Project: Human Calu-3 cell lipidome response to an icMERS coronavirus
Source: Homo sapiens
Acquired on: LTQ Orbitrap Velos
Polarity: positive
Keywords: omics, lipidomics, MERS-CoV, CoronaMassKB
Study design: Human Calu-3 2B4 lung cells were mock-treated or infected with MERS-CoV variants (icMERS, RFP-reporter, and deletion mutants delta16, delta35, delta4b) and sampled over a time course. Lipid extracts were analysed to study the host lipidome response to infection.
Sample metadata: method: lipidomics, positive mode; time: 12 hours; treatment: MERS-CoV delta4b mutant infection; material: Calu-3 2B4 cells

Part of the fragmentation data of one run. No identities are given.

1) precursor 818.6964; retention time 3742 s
183.967 100
184.992 29
185.990 16
385.317 3
434.368 6
633.635 57
634.339 4
759.601 13
800.838 8

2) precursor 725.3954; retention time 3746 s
237.291 3
333.363 27
340.036 28
350.410 4
351.362 100
364.343 3
706.686 6
708.274 58

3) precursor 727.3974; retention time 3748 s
322.369 15
339.804 17
342.119 7
353.418 66
364.379 22
369.370 6
375.444 7
453.535 22
454.465 14
559.861 7
562.015 8
577.776 8
581.676 9
640.685 8
667.545 12
668.689 43
669.796 8
684.687 13
691.656 8
708.729 12
709.822 45
710.554 100

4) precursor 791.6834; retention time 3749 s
184.006 100
185.023 21
185.993 6
605.692 8
606.660 80
749.731 4
773.906 7

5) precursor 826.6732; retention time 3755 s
184.002 31
627.638 16
683.755 5
684.768 7
685.730 100

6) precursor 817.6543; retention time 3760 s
183.990 100
184.982 22
186.035 4
632.668 3
654.835 4
655.701 21
799.782 6

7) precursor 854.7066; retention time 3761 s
120.967 3
125.000 5
146.981 6
184.073 100
185.077 7
186.078 6
671.613 10

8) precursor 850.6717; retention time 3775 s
184.073 13
850.674 100

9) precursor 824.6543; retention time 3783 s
183.964 82
641.684 5
683.676 93
764.699 26
765.663 100

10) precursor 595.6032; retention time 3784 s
282.279 4
296.331 3
309.327 8
310.309 52
311.313 100
312.317 51
324.362 5
328.339 6
329.343 4
338.341 4
352.394 4
576.607 7
577.611 4

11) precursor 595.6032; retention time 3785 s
300.342 5
309.337 45
310.339 100
311.321 57
312.289 11
327.323 10
328.328 33
329.337 17
356.439 7
576.737 4
577.638 37
578.600 21

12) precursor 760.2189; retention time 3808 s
149.045 12
184.073 100
221.084 10
281.051 18
282.051 6
283.048 9
299.062 11
301.059 7
339.289 22
340.292 20
341.017 8
343.016 7
355.069 7
357.067 6
359.028 7
367.320 15
368.324 14
395.352 11
396.355 16
415.035 7
417.034 10
431.086 5

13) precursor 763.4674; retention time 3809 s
184.003 87
184.997 12
281.133 9
282.036 13
283.044 23
284.082 12
285.085 8
322.048 24
389.462 44
407.485 100
431.150 13
432.154 12
505.215 12
506.206 27
507.204 20
508.207 18
621.728 27
622.693 20
639.709 10
665.629 12
745.923 15
746.563 30

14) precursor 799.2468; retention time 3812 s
184.007 88
185.037 6
591.705 4
593.717 3
615.953 3
618.787 4
657.677 15
658.684 11
738.672 13
739.656 100
740.639 22
755.730 11
780.863 9
781.821 14

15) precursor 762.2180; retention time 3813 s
183.983 64
184.999 8
281.023 24
282.010 16
283.005 33
284.014 9
285.002 7
301.040 7
343.034 7
357.073 6
430.189 9
431.086 23
432.150 15
433.110 14
503.211 5
504.201 8
505.138 34
506.123 24
507.138 39
619.655 9
620.662 100
621.728 22

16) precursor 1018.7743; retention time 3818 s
282.297 11
413.907 16
598.402 12
632.707 12
634.391 20
676.749 26
715.060 14
723.565 13
834.904 21
856.065 17
856.758 89
912.780 11
929.832 15
944.940 11
956.154 18
958.866 59
959.732 19
960.895 17
983.416 11
989.867 13
1000.903 100
1001.690 20

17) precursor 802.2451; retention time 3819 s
184.012 100
185.012 12
660.682 6
661.833 5
783.741 9
784.737 4

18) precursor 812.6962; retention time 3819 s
146.982 13
184.073 100
207.998 16
264.268 7
265.272 4
605.550 6
627.533 4
628.599 8
629.606 6
650.645 52
752.600 4
753.603 4
812.695 6

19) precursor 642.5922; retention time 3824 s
264.302 7
278.281 5
287.360 4
292.231 3
339.351 12
340.254 18
341.370 33
342.352 31
343.341 15
383.432 6
397.285 4
537.528 5
606.747 4
607.624 68
624.722 100
625.594 75
626.479 3

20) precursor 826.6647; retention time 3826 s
183.991 100
627.606 21
634.717 7
644.732 12
645.725 36
646.721 91
647.728 5
648.740 11
662.744 5
663.747 16
664.739 40
685.663 38
725.615 4
766.681 18
767.689 70
808.836 3

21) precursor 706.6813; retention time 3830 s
183.973 79
184.946 5
453.250 6
454.310 5
565.543 23
579.388 36
580.393 100
583.694 3
607.661 3
630.654 22
648.700 47
688.105 5
688.807 16
689.640 6

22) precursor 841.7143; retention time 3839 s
183.973 100
679.735 12
823.773 26

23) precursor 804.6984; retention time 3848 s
183.974 36
184.952 4
605.608 14
661.685 7
662.701 14
663.665 100
680.701 22
786.747 3

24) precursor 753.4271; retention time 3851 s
340.017 23
361.409 35
378.760 8
379.417 100
392.351 8
709.660 3
734.681 5
736.297 40

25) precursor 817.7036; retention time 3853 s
184.028 100
185.012 23
186.020 8
799.873 19

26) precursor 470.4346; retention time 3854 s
469.482 11
470.481 100

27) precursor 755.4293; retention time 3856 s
181.235 4
340.012 10
341.045 12
342.071 12
361.377 25
362.411 8
379.447 100
381.457 65
696.701 3
711.762 5
735.812 3
736.821 5
737.906 31
738.578 55

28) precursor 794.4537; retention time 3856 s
120.966 4
146.982 14
164.008 8
184.073 100
307.299 4
589.555 5
735.530 13
751.560 7

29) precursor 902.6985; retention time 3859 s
183.964 100
592.509 7
719.736 3
760.695 4
761.711 9
841.765 4
842.665 30
843.727 15
858.750 4
885.057 7

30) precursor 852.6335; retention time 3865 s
125.000 3
184.073 100
203.180 3
425.399 18
711.629 17

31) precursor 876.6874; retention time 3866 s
184.037 47
526.537 3
691.825 8
734.765 10
735.767 100
816.746 12
817.810 13
832.752 8
833.715 16

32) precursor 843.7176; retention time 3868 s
184.008 19
185.017 4
659.717 26
682.775 100
785.694 8
826.941 6

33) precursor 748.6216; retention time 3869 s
184.024 100
364.301 11
385.386 4
607.682 19
730.675 7

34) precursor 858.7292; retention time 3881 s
183.959 14
385.320 8
474.347 30
496.356 8
659.688 7
673.700 11
695.731 4
717.666 17
735.762 8
772.001 4
798.844 7
799.765 10
800.766 4
814.864 4
815.628 100
816.634 10
840.784 29
841.624 6
849.604 3

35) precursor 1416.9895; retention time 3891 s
424.517 27
527.600 26
671.591 22
788.613 25
815.673 29
822.861 23
869.686 38
879.425 20
881.498 21
915.783 41
971.004 24
981.047 29
1138.963 38
1297.564 30
1302.321 29
1339.308 37
1341.143 28
1344.589 37
1357.361 51
1358.387 37
1398.323 100
1399.288 100

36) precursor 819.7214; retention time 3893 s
184.001 100
184.990 28
186.004 13
634.679 14
760.742 4
801.771 17

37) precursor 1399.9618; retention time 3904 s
521.644 39
578.865 23
697.189 21
774.690 32
775.843 19
797.781 32
814.149 19
821.665 39
822.544 41
825.626 29
826.859 19
839.968 48
851.551 35
852.784 19
875.779 22
876.590 27
879.097 20
1081.101 26
1368.269 22
1381.303 39
1382.263 100
1383.214 36

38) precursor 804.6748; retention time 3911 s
184.005 100
184.979 17
185.978 5
680.721 3

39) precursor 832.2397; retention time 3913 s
147.066 8
149.045 29
184.073 53
185.077 9
186.078 5
207.032 5
221.084 45
225.043 16
239.095 14
266.999 11
281.051 45
285.010 19
299.062 30
326.966 6
341.018 25
344.977 7
355.070 100
359.029 18
400.984 12
415.037 23
418.995 4
429.088 6

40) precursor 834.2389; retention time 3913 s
147.065 21
149.045 49
184.073 68
221.085 67
222.085 16
225.043 26
239.096 17
281.052 54
282.052 22
283.048 25
285.009 25
299.062 45
300.063 15
341.017 28
343.016 18
355.070 100
356.071 46
357.068 62
359.029 19
415.037 21
417.035 18
791.590 15

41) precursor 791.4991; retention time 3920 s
183.978 37
185.040 6
186.100 3
321.952 20
417.485 47
435.468 100
605.730 12
606.646 90
645.785 22
649.826 8
650.789 7
667.729 26
671.711 7
693.760 10
731.686 8
772.788 10
773.813 11
774.631 16

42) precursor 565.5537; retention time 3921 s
123.031 4
127.030 13
137.130 4
141.107 14
155.203 13
165.067 4
169.114 20
183.205 21
197.174 14
211.220 6
239.200 16
253.231 35
257.253 7
281.298 16
291.345 33
297.278 30
309.325 100
536.789 6
537.778 8
546.751 6
547.672 22
548.557 6

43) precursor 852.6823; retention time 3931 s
183.918 100
672.703 26
690.699 12
711.688 68
791.665 3
792.668 48
793.670 52
834.820 3

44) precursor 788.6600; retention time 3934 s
184.024 26
392.364 14
393.386 16
394.353 7
396.419 5
448.464 5
449.422 9
450.421 4
647.742 100
769.795 4
770.754 6

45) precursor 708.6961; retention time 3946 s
184.070 13
441.679 6
517.573 5
563.612 7
582.560 6
585.704 16
614.571 5
620.603 5
621.616 5
632.796 39
648.693 11
650.787 71
652.465 9
653.557 14
663.517 100
664.604 7
667.341 8
673.760 8
680.603 5
690.663 44
691.626 44
693.498 4

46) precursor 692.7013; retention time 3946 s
184.073 100
692.696 25

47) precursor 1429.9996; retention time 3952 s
340.702 23
576.563 100
577.676 56
580.596 40
600.743 20
602.647 36
607.783 24
734.865 19
799.344 19
826.585 20
844.657 18
851.564 30
852.683 24
986.787 31
1123.604 21
1165.212 23
1178.341 22
1216.532 19
1236.111 18
1370.410 23
1393.300 28
1412.245 46

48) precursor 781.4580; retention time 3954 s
339.986 15
389.397 40
407.388 100
656.739 6
657.740 5
763.750 9
764.479 19

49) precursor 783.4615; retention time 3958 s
183.965 8
339.958 22
340.991 8
341.970 13
389.422 40
390.424 30
391.421 29
407.380 100
408.411 78
599.613 6
723.540 52
724.625 22
739.602 4
764.473 9
765.485 31
766.451 43

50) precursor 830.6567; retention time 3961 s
125.000 3
184.073 100
185.077 16
186.077 4
689.644 27

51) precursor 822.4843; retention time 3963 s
183.995 85
639.769 4
642.866 3
698.732 6
763.628 100
764.434 3
779.642 10
804.778 7
813.817 3

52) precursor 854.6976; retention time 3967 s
184.005 100
712.748 9
713.735 17
794.764 6
795.740 8
810.726 16
811.710 15

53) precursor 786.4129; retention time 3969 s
184.073 100
313.273 4
339.289 14
367.320 5
392.292 4
395.351 31
786.413 6

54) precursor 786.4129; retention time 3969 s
183.998 38
294.271 3
339.396 10
364.358 8
367.428 4
390.336 3
392.318 100
395.389 31
420.354 18
423.414 5
448.400 58
474.421 15
476.471 6
645.849 4
726.727 3
767.676 4
768.750 29

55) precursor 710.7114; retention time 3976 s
311.290 12
325.314 14
411.401 77
423.132 6
439.432 73
451.474 14
465.516 69
467.459 26
493.506 52
521.568 69
549.647 63
564.508 13
565.655 14
623.653 11
650.596 9
652.726 78
654.692 13
655.703 16
665.507 14
675.761 12
692.642 53
693.704 100

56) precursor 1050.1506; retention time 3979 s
524.576 50
525.580 100
526.583 50

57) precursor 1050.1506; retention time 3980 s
524.769 68
525.674 100
526.625 38

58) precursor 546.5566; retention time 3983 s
100.112 1
237.207 1
293.269 40
294.276 4
321.300 37
322.308 3
531.535 5
546.557 100

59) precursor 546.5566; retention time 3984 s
293.309 32
294.315 100
295.317 11
321.329 46
323.394 8
528.578 29
529.523 45
530.661 10
531.636 5

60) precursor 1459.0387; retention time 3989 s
501.369 19
602.617 36
795.901 19
848.591 24
850.831 23
855.697 17
857.603 100
865.658 30
871.596 19
875.584 59
876.871 27
879.755 34
883.670 49
897.606 38
898.491 18
1100.252 23
1121.523 18
1383.199 18
1400.703 23
1415.303 19
1451.035 22
1457.538 19
